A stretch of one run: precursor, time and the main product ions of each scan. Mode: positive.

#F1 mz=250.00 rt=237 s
53.0389	20
59.0606	28
62.9292	24
63.9287	21
65.0387	28
65.9256	48
67.9244	33
79.0590	26
81.0772	20
91.0593	45
93.0741	27
95.0534	26
95.0898	20
99.9581	21
104.9935	100
115.0542	29
128.0620	19
128.9534	46
141.9653	22
149.9719	29
159.9757	27
181.0284	26

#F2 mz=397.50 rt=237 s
55.0545	6
57.0701	6
59.0494	12
59.0606	39
62.9292	5
62.9819	15
67.0543	6
71.0855	9
79.0590	7
85.1079	5
87.0499	9
88.9841	9
91.0593	10
98.9874	5
101.0620	16
104.9935	95
105.0710	5
115.0753	10
128.9534	100
144.9274	39
149.0232	9
160.9013	9

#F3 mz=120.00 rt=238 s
53.0389	13
55.0545	23
58.0289	33
58.0653	58
59.0731	42
60.0446	100
62.9292	17
63.9287	94
65.0387	12
65.9256	58
67.0543	19
67.9243	38
69.0335	14
79.0590	17
79.9521	19
81.0772	16
91.0593	19
96.0487	12
97.9611	22
99.9581	12
100.0790	60
118.0861	35

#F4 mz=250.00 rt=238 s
53.0389	19
59.0606	25
62.9292	22
63.9287	25
65.0387	28
65.9256	47
67.9244	35
79.0590	27
81.0772	22
91.0594	50
93.0741	30
95.0534	28
95.0898	22
99.9581	19
104.9935	100
115.0542	32
128.0620	22
128.9534	50
141.9653	23
159.9758	28
180.0445	21
181.0285	26

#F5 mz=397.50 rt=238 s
55.0545	6
57.0701	7
59.0494	13
59.0606	45
62.9292	8
62.9819	12
67.0544	7
71.0856	9
79.0589	6
85.1079	6
87.0500	9
88.9841	9
91.0593	11
101.0620	18
104.9935	80
105.0711	6
115.0753	11
128.9534	100
144.9273	42
149.0233	9
160.9013	10
315.1774	5

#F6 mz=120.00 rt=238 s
53.0389	13
55.0545	24
58.0290	39
58.0654	55
59.0732	45
60.0446	100
62.9292	13
63.9287	88
65.0387	13
65.9256	51
67.0543	18
67.9244	31
69.0336	15
79.0590	17
79.9521	19
81.0772	14
91.0594	20
96.0487	12
97.9612	23
99.9581	12
100.0790	67
118.0862	34

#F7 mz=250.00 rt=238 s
53.0389	23
59.0606	33
62.9292	29
63.9287	29
65.0387	32
65.9256	54
67.9244	39
79.0590	31
81.0772	28
91.0594	57
93.0741	35
95.0534	30
95.0898	28
104.9935	100
115.0542	36
128.0620	25
128.9534	52
141.9653	30
159.9757	33
161.9746	24
180.0446	27
181.0285	28

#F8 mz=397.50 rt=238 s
55.0545	7
57.0701	8
59.0494	16
59.0606	57
62.9292	7
62.9819	10
67.0543	6
71.0855	10
79.0590	8
85.1079	6
87.0500	11
88.9841	7
91.0593	11
101.0620	17
104.9935	79
105.0711	8
115.0753	12
128.9534	100
144.9274	44
149.0234	10
160.9013	13
331.2084	6

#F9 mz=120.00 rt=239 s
53.0389	11
55.0545	22
58.0290	34
58.0654	48
59.0732	40
60.0446	100
62.9292	10
63.9287	60
65.0387	11
65.9256	35
67.0543	18
67.9244	23
69.0336	12
75.9972	13
79.0590	15
79.9521	11
81.0772	12
91.0594	15
95.0535	10
97.9612	17
100.0791	59
118.0863	28

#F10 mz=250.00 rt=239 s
55.0545	24
59.0606	35
62.9292	25
63.9287	31
65.0387	34
65.9256	64
67.9244	46
79.0590	33
81.0772	29
91.0594	58
93.0741	37
95.0534	34
95.0898	29
104.9935	100
115.0542	41
128.0620	29
128.9534	54
141.9654	35
159.9758	38
161.9746	26
180.0447	31
181.0286	31

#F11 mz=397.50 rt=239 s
55.0545	8
57.0702	9
59.0494	16
59.0606	62
62.9292	9
62.9819	10
67.0543	7
71.0856	11
79.0590	8
81.0772	7
85.1080	7
87.0500	10
91.0594	14
101.0620	20
104.9935	84
105.0710	6
115.0754	12
128.9534	100
144.9275	49
149.0234	11
160.9013	16
331.2087	6

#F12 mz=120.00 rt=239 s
53.0389	11
55.0545	22
58.0290	33
58.0654	46
59.0732	35
60.0446	100
63.9287	53
65.0387	10
65.9256	28
67.0543	15
67.9244	21
69.0336	14
75.9971	13
79.0590	16
79.9521	8
81.0772	10
91.0594	15
95.0534	10
96.0487	9
97.9612	11
100.0791	63
118.0862	27

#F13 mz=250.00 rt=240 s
53.0389	29
59.0606	46
62.9292	28
63.9287	34
65.0387	41
65.9256	70
67.9244	49
79.0590	35
81.0772	31
91.0594	67
93.0741	39
95.0534	33
95.0898	32
104.9935	100
115.0542	40
128.0620	30
128.9534	55
141.9654	37
159.9758	42
161.9746	29
180.0447	35
181.0286	31

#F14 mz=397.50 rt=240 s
55.0545	8
57.0702	11
59.0494	15
59.0606	64
62.9292	9
62.9819	10
67.0543	7
71.0856	13
79.0590	8
81.0772	7
85.1079	8
87.0500	11
91.0594	14
95.0899	6
101.0620	19
104.9935	76
105.0712	8
115.0754	13
128.9535	100
144.9275	50
149.0234	13
160.9014	18

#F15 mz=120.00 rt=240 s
53.0389	9
55.0545	20
58.0290	33
58.0654	42
59.0732	32
60.0446	100
62.9292	10
63.9287	41
65.0387	10
65.9256	23
67.0543	16
67.9244	17
69.0336	13
75.9971	13
79.0590	14
79.9521	7
81.0772	11
91.0593	15
96.0487	8
97.9612	10
100.0790	63
118.0862	24

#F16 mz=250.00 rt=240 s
53.0389	29
59.0606	46
63.9287	38
65.0387	41
65.9256	78
67.9244	54
79.0590	37
81.0772	37
91.0594	76
93.0741	43
95.0534	41
95.0898	37
104.9935	100
115.0542	50
128.0620	32
128.9534	54
141.9654	43
143.9642	33
159.9758	49
161.9746	34
180.0447	41
181.0285	37

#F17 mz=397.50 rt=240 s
55.0545	9
57.0701	11
59.0494	15
59.0606	65
62.9292	8
62.9819	9
67.0543	7
71.0856	14
79.0590	8
81.0772	8
85.1079	7
87.0500	11
91.0593	13
101.0620	19
104.9935	86
105.0711	8
115.0542	7
115.0753	13
128.9534	100
144.9274	55
149.0233	15
160.9014	19

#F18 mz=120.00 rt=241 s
53.0389	9
55.0545	23
58.0290	33
58.0654	55
59.0732	46
60.0446	100
62.9292	7
63.9287	39
65.0387	9
65.9256	20
67.0543	14
67.9244	15
69.0336	13
75.9971	12
79.0590	14
79.9522	7
81.0772	12
91.0594	13
96.0487	8
97.9612	10
100.0790	62
118.0862	34

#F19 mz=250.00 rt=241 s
59.0606	53
63.9287	46
65.0387	47
65.9256	91
67.9244	65
79.0590	43
81.0772	39
91.0594	80
93.0741	48
95.0534	46
95.0898	39
97.0109	33
104.9935	100
115.0542	51
128.0620	33
128.9534	56
141.9653	52
143.9641	33
159.9758	57
161.9746	38
180.0446	47
181.0285	41

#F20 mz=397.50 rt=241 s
55.0545	10
57.0701	12
59.0494	21
59.0606	93
62.9292	11
62.9819	10
67.0543	9
71.0856	17
79.0590	10
81.0773	8
85.1079	10
87.0500	14
91.0593	14
95.0898	8
101.0620	23
104.9935	79
105.0711	10
115.0754	13
128.9534	100
144.9274	58
149.0233	16
160.9013	21

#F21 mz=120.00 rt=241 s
53.0389	9
55.0545	19
58.0290	30
58.0654	50
59.0732	36
60.0446	100
62.9292	8
63.9287	36
65.0387	9
65.9256	19
67.0543	14
67.9244	13
69.0335	11
75.9971	11
79.0590	14
81.0772	12
91.0594	14
95.0534	8
96.0487	9
97.9612	8
100.0790	56
118.0862	29

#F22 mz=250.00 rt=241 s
59.0606	70
63.9287	55
65.0387	51
65.9256	100
67.0543	36
67.9244	70
79.0590	44
81.0772	44
91.0594	88
93.0741	52
95.0534	53
95.0898	43
104.9935	94
115.0542	53
128.0620	37
128.9534	52
141.9654	54
143.9642	37
159.9758	60
161.9746	42
180.0446	58
181.0286	45

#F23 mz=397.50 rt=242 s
55.0545	10
57.0701	14
59.0494	21
59.0606	79
62.9292	10
62.9819	10
67.0543	10
71.0856	19
79.0590	11
81.0773	9
85.1079	12
87.0500	13
91.0594	18
98.9875	8
101.0620	25
104.9935	83
105.0711	9
115.0753	16
128.9534	100
144.9274	64
149.0234	18
160.9013	26

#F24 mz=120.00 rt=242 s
53.0389	8
55.0545	17
58.0290	28
58.0653	46
59.0732	33
60.0446	100
63.9287	30
65.0387	7
65.9256	18
67.0543	14
67.9244	11
69.0335	10
75.9971	9
79.0590	13
80.0543	7
81.0772	10
91.0594	11
95.0534	7
96.0487	8
97.9612	8
100.0790	57
118.0862	29

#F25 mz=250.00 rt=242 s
53.0389	36
59.0606	71
62.9292	36
63.9287	47
65.0387	51
65.9256	100
67.0543	36
67.9244	68
79.0590	47
81.0772	40
91.0594	82
93.0741	51
95.0534	50
95.0898	40
104.9935	75
115.0542	51
128.9534	45
141.9653	52
159.9758	61
161.9746	39
180.0446	54
181.0286	43

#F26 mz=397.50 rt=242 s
55.0545	10
57.0701	12
59.0494	19
59.0606	100
62.9292	11
62.9819	8
67.0544	8
71.0855	16
79.0590	8
85.1079	11
87.0500	16
91.0595	15
98.9875	7
101.0620	25
104.9935	59
105.0711	9
115.0753	13
117.0910	8
128.9534	72
144.9274	49
149.0234	16
160.9013	20

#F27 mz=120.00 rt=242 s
53.0389	8
55.0545	16
58.0290	25
58.0654	49
59.0606	6
59.0732	38
60.0446	100
62.9292	7
63.9287	27
65.0387	7
65.9256	15
67.0543	13
67.9244	12
69.0336	10
75.9971	8
79.0590	10
81.0772	8
91.0594	10
96.0487	7
97.9612	7
100.0790	47
118.0862	28

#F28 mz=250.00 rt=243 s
53.0389	39
55.0545	37
59.0606	85
63.9287	55
65.0387	50
65.9256	100
67.9244	73
79.0590	44
81.0772	42
91.0594	88
93.0741	50
95.0534	47
95.0898	45
97.0109	37
104.9935	63
115.0542	50
141.9653	55
143.9641	38
159.9758	61
161.9746	40
180.0446	53
181.0286	41

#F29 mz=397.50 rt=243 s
55.0545	10
57.0701	11
59.0494	18
59.0606	100
62.9292	14
62.9819	6
67.0543	7
71.0855	16
79.0590	8
81.0772	7
85.1079	9
87.0500	11
91.0594	15
101.0620	20
104.9935	46
105.0711	7
115.0753	12
117.0910	6
128.9534	50
144.9274	39
149.0233	15
160.9013	17

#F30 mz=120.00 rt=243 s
53.0389	7
55.0545	17
58.0290	25
58.0654	54
59.0732	43
60.0446	100
62.9292	7
63.9287	28
65.0387	8
65.9256	15
67.0544	12
67.9244	11
69.0336	9
75.9972	7
79.0590	12
79.9521	6
80.0543	7
81.0772	9
91.0594	11
96.0487	7
100.0791	46
118.0862	34

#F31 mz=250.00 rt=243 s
53.0389	35
59.0606	77
63.9287	56
65.0387	46
65.9256	100
67.9244	74
79.0590	44
81.0772	40
91.0594	82
93.0741	47
95.0534	46
95.0898	44
97.0109	34
104.9935	50
115.0542	50
141.9654	57
143.9641	41
157.9790	35
159.9758	61
161.9746	44
180.0446	53
181.0285	42

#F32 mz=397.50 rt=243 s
55.0545	9
57.0702	12
59.0494	17
59.0606	100
62.9292	12
67.0544	8
71.0856	13
79.0590	8
81.0772	7
85.1079	9
87.0500	10
91.0594	14
95.0899	7
98.9875	7
101.0620	22
104.9935	32
105.0711	8
115.0753	11
128.9534	35
144.9275	29
149.0234	15
160.9013	16

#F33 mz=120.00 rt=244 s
53.0389	7
55.0545	14
58.0290	24
58.0654	40
59.0606	6
59.0732	30
60.0446	100
62.9292	7
63.9287	25
65.0387	7
65.9256	12
67.0543	10
67.9244	8
69.0336	8
75.9971	7
79.0590	10
80.0543	5
81.0772	8
91.0594	10
96.0487	7
100.0790	44
118.0862	23

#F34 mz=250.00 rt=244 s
59.0606	91
62.9292	41
63.9287	59
65.0387	47
65.9256	100
67.9244	73
79.0590	49
81.0772	42
91.0594	90
93.0741	52
95.0534	46
95.0898	45
97.0109	42
104.9935	38
115.0542	50
141.9653	61
143.9641	44
157.9789	37
159.9758	65
161.9746	46
180.0446	57
181.0285	41

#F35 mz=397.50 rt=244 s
55.0545	10
57.0701	10
59.0494	16
59.0606	100
62.9292	9
67.0543	8
71.0856	13
79.0590	9
81.0773	6
85.1079	9
87.0500	10
91.0595	13
95.0898	6
98.9876	7
101.0620	20
104.9935	26
105.0711	9
115.0753	11
128.9535	22
144.9274	21
149.0233	15
160.9013	12

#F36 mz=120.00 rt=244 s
53.0389	6
55.0545	13
58.0290	21
58.0654	42
59.0606	6
59.0732	31
60.0446	100
63.9287	26
65.0387	6
65.9256	13
67.0543	10
67.9244	10
69.0336	9
75.9972	7
79.0590	10
81.0772	8
91.0594	10
95.0534	6
96.0487	7
97.9612	6
100.0791	41
118.0862	26

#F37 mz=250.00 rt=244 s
59.0606	73
63.9287	49
65.0387	46
65.9256	100
67.9244	68
79.0590	43
81.0772	40
91.0594	76
93.0741	52
95.0534	44
95.0898	40
97.0109	36
115.0542	48
128.0620	32
139.9684	31
141.9653	56
143.9641	41
157.9790	32
159.9758	63
161.9746	45
180.0446	56
181.0285	43

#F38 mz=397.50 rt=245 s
55.0545	7
57.0701	11
59.0494	15
59.0606	100
62.9292	11
67.0543	6
71.0855	14
79.0590	7
81.0772	7
85.1079	7
87.0499	11
91.0594	12
98.9875	6
101.0620	17
104.9935	14
105.0710	7
115.0754	10
117.0909	5
128.9534	14
144.9274	14
149.0233	14
160.9013	9

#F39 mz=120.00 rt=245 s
53.0389	6
55.0545	13
58.0290	20
58.0654	42
59.0606	6
59.0732	31
60.0446	100
62.9292	6
63.9287	24
65.0387	6
65.9256	14
67.0543	9
67.9244	10
69.0336	8
75.9972	6
79.0590	9
81.0772	7
91.0594	9
95.0534	5
96.0487	6
100.0791	37
118.0862	24

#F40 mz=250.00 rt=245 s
53.0389	32
59.0606	79
63.9287	53
65.0387	45
65.9256	100
67.0543	32
67.9244	78
79.0018	35
79.0590	43
81.0772	38
91.0594	72
93.0741	48
95.0534	40
95.0898	37
97.0109	37
115.0542	44
141.9654	55
143.9642	37
159.9758	60
161.9746	41
180.0447	57
181.0286	38

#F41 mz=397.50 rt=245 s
55.0545	7
57.0702	10
59.0494	15
59.0606	100
62.9292	11
67.0543	6
71.0856	12
79.0590	7
81.0772	6
85.1079	7
87.0500	10
91.0594	11
98.9875	7
101.0620	17
104.9935	13
105.0711	6
115.0753	10
117.0910	5
128.9534	8
144.9275	10
149.0234	13
160.9014	7

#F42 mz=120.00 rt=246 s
55.0545	12
58.0290	18
58.0654	43
59.0606	8
59.0732	34
60.0446	100
62.9292	7
63.9287	21
65.0387	7
65.9256	13
67.0543	8
67.9244	9
69.0336	8
75.9972	6
79.0590	9
81.0772	6
91.0594	9
95.0534	5
96.0487	6
97.9612	6
100.0791	34
118.0862	27

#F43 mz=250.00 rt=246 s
59.0606	85
63.9287	58
65.0387	46
65.9256	100
67.9244	72
79.0018	34
79.0590	42
81.0772	38
91.0594	79
93.0741	49
95.0534	46
95.0898	41
97.0109	38
115.0542	44
139.9684	33
141.9654	61
143.9641	43
157.9790	37
159.9758	65
161.9746	48
180.0447	61
181.0286	47

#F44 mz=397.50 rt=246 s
55.0545	8
57.0701	10
59.0494	15
59.0606	100
62.9292	11
64.9274	6
67.0543	7
71.0855	14
79.0590	8
81.0772	7
85.1079	8
87.0500	12
91.0594	12
95.0898	6
98.9875	7
101.0620	19
104.9935	11
105.0711	6
115.0753	11
117.0910	6
144.9274	7
149.0233	15

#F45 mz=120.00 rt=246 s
53.0389	5
55.0545	11
58.0290	17
58.0654	46
59.0606	6
59.0732	36
60.0446	100
62.9292	6
63.9287	23
65.0387	6
65.9256	12
67.0543	8
67.9244	8
69.0335	7
79.0590	8
79.9521	6
81.0772	6
91.0594	9
96.0487	6
97.9612	6
100.0790	32
118.0862	26

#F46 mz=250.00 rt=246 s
59.0606	81
62.9292	32
63.9287	58
65.0387	41
65.9256	100
67.9244	73
79.0590	40
81.0772	32
91.0594	73
93.0741	47
95.0534	39
95.0898	35
97.0109	34
115.0542	40
139.9684	30
141.9653	52
143.9641	39
157.9789	35
159.9758	61
161.9745	46
180.0446	55
181.0285	39

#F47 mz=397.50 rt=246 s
55.0546	7
57.0702	9
59.0494	15
59.0606	100
62.9292	10
67.0543	6
71.0856	12
79.0590	7
81.0772	5
85.1080	6
87.0500	9
91.0595	10
95.0899	5
98.9875	5
101.0620	15
104.9935	7
105.0711	5
113.0597	4
115.0754	9
117.0910	5
144.9275	5
149.0234	12

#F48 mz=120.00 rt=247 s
53.0389	6
55.0545	11
58.0290	17
58.0654	47
59.0606	7
59.0732	36
60.0446	100
62.9292	7
63.9287	22
65.0387	6
65.9256	14
67.0543	9
67.9244	9
69.0336	7
79.0590	9
80.0543	6
81.0772	6
91.0594	8
96.0487	6
97.9612	6
100.0790	31
118.0862	28

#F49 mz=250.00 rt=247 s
59.0606	85
63.9287	60
65.0387	41
65.9256	100
67.9244	72
79.0018	32
79.0590	42
81.0772	33
91.0594	78
93.0741	56
95.0534	42
95.0898	39
97.0109	37
115.0542	46
139.9684	37
141.9653	59
143.9641	42
157.9790	36
159.9758	64
161.9746	46
180.0446	58
181.0285	43

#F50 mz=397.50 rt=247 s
55.0545	8
57.0701	10
59.0494	16
59.0606	100
62.9292	11
67.0543	6
71.0856	12
79.0590	7
81.0772	7
85.1079	8
87.0500	11
91.0594	12
95.0898	6
98.9875	7
101.0620	18
104.9935	6
105.0711	8
113.0596	6
115.0542	5
115.0754	10
117.0909	6
149.0233	16

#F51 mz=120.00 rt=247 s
53.0389	5
55.0545	10
58.0290	16
58.0653	44
59.0606	7
59.0732	37
60.0446	100
62.9292	7
63.9287	22
65.0387	5
65.9256	14
67.0543	8
67.9244	8
69.0335	6
79.0590	7
80.0543	6
81.0772	6
91.0593	8
96.0487	6
97.9612	5
100.0790	29
118.0862	28

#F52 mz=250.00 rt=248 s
53.0389	31
59.0606	80
63.9287	63
65.0387	45
65.9256	100
67.9244	75
79.0590	41
81.0772	33
91.0594	82
93.0741	59
95.0534	43
95.0898	37
97.0109	37
115.0542	42
139.9684	38
141.9653	56
143.9641	42
157.9789	35
159.9758	60
161.9746	42
180.0446	61
181.0285	40

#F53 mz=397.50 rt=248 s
55.0545	7
57.0701	11
59.0494	16
59.0606	100
62.9292	11
64.9273	6
67.0543	6
69.0699	5
71.0855	14
79.0590	6
81.0772	6
85.1079	7
87.0499	10
91.0594	11
98.9875	6
101.0620	15
104.9935	7
105.0710	6
109.1012	5
115.0753	10
117.0910	6
149.0233	13

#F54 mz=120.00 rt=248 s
53.0389	5
55.0545	10
58.0290	16
58.0654	45
59.0606	7
59.0732	34
60.0446	100
62.9292	6
63.9287	22
65.0387	6
65.9256	13
67.0543	7
67.9244	8
69.0335	6
79.0590	8
80.0543	7
81.0772	5
91.0594	8
96.0487	6
97.9612	5
100.0790	30
118.0862	29

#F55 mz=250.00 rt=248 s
59.0606	84
63.9287	60
65.0387	45
65.9256	100
67.9244	72
79.0590	46
91.0594	83
93.0741	69
95.0534	46
95.0898	37
97.0109	34
115.0542	42
121.0648	37
139.9684	36
141.9654	62
143.9642	44
157.9790	41
159.9758	66
161.9746	51
165.0546	40
180.0447	59
181.0286	39

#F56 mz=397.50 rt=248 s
55.0545	7
57.0701	9
59.0494	16
59.0606	100
62.9292	9
64.9274	5
67.0544	6
69.0700	5
71.0856	13
79.0590	8
81.0773	5
85.1079	8
87.0500	9
91.0595	10
95.0898	5
98.9876	6
101.0620	15
104.9935	5
105.0711	6
115.0754	9
117.0910	5
149.0234	12

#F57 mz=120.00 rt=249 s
55.0545	9
58.0290	12
58.0654	41
59.0606	6
59.0732	30
60.0446	100
62.9292	5
63.9287	19
65.0387	5
65.9256	12
67.0543	6
67.9244	7
69.0336	6
79.0590	6
79.9521	4
80.0543	8
81.0772	4
91.0594	7
96.0487	5
97.9612	5
100.0790	24
118.0862	25

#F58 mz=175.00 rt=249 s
58.0653	24
60.9866	17
62.9292	38
63.9287	100
65.0387	17
65.9256	66
67.9244	44
79.0018	21
91.0593	24
97.9612	36
99.9581	22
101.9559	17
118.0862	49
135.0439	49
138.9926	58
139.9684	62
140.9908	28
141.9653	35
143.9641	21
157.9789	31
159.9757	17
163.0180	21

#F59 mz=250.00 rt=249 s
59.0606	92
63.9287	63
65.0387	43
65.9256	100
67.9244	71
79.0590	41
91.0594	79
93.0741	67
95.0534	43
95.0898	34
97.0109	33
115.0542	34
121.0648	36
139.9684	34
141.9654	54
143.9641	39
157.9790	38
159.9758	63
161.9746	40
165.0546	40
180.0446	53
181.0285	34

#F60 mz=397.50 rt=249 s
55.0545	7
57.0701	9
59.0494	16
59.0606	100
62.9292	10
63.9287	5
67.0543	7
69.0699	5
71.0856	13
79.0590	7
81.0772	6
85.1079	9
87.0500	10
91.0594	11
95.0898	6
98.9875	6
101.0620	17
105.0711	6
113.0597	5
115.0753	9
117.0911	6
149.0233	16

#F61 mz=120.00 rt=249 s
55.0545	7
58.0290	12
58.0653	27
59.0606	5
59.0732	22
60.0446	100
62.9292	4
63.9287	16
65.0387	4
65.9256	11
67.0543	6
67.9244	6
69.0335	4
79.0589	6
80.0543	8
81.0772	4
91.0593	5
95.0534	3
96.0487	4
97.9612	3
100.0790	23
118.0862	17

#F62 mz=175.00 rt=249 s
58.0653	23
62.9292	53
63.9287	100
64.9273	23
65.0387	18
65.9256	59
67.9243	41
81.0772	17
91.0593	23
95.0534	17
97.9611	36
99.9581	21
118.0861	50
135.0439	51
138.9926	83
139.9684	67
140.9908	38
141.9653	37
143.9641	26
157.9789	32
159.9758	18
163.0180	19

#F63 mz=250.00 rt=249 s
59.0606	81
63.9287	63
65.0387	42
65.9256	100
67.9244	74
79.0590	42
81.0772	30
91.0594	78
93.0741	67
95.0534	40
97.0109	29
115.0542	34
121.0648	38
139.9684	37
141.9653	57
143.9641	37
157.9789	41
159.9758	64
161.9746	45
165.0546	41
180.0446	54
181.0285	33

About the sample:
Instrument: Q Exactive HF-X
Sample: run type: blank
Title: MCOH LC-Orbitrap HRMS ESI- WSOC Dataset
